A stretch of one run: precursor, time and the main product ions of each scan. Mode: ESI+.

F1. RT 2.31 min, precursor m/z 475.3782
strong (>30%): 295.195 475.378
medium (5-30%): 251.047 313.205 331.210 355.214 363.172 415.368 419.232 439.360 457.360
weak (<5%): 135.117 307.107 333.286 355.161 355.250 373.225 415.274

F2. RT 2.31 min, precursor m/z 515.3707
strong (>30%): 515.371
medium (5-30%): 247.166 265.175 273.183 323.230 455.206
weak (<5%): 86.095 151.111 291.193 456.324 480.414 513.810

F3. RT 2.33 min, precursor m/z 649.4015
strong (>30%): 532.345 614.482
medium (5-30%): 184.074 547.355

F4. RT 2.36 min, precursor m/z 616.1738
strong (>30%): 616.177
medium (5-30%): 125.001 184.074 341.308 557.166
weak (<5%): 166.066 337.234 338.239 343.181 425.328 469.363 506.359 556.328 581.402 614.217

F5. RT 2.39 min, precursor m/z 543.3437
strong (>30%): 543.346
medium (5-30%): 104.107 506.361 513.809
weak (<5%): 86.098 162.946 184.075 236.984 240.101 311.291 316.951 323.225 341.306 343.657 373.195 447.221 447.287 459.220 465.228 477.231 503.246 504.804 506.291 507.299 507.367 514.309 541.602

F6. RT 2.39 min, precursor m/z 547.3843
strong (>30%): 488.285
medium (5-30%): 104.108 146.982 342.309 487.281

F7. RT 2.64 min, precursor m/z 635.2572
strong (>30%): 184.072 355.216 373.226 579.224 581.249
medium (5-30%): 134.091 356.224 525.181 605.314

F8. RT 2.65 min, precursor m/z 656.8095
strong (>30%): 581.242 637.305 639.312 640.315
medium (5-30%): 525.178 582.247 583.248 584.252 638.310 654.333 656.810
weak (<5%): 527.185 528.189

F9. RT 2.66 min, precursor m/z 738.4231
strong (>30%): 102.128 581.243 637.306 659.288
medium (5-30%): 102.091 525.180
weak (<5%): 660.286

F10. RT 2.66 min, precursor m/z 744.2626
strong (>30%): 659.287 744.265
medium (5-30%): 700.286
weak (<5%): 662.297 741.870

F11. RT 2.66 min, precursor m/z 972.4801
strong (>30%): 637.307 654.333
medium (5-30%): 581.244 638.311 655.336 972.483

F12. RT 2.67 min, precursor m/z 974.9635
strong (>30%): 637.306 659.288 974.959
medium (5-30%): 581.242 638.310 654.333 660.290

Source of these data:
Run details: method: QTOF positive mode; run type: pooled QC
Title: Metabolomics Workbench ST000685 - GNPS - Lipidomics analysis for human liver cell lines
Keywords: Metabolomics Workbench, ST000685, MS analysis
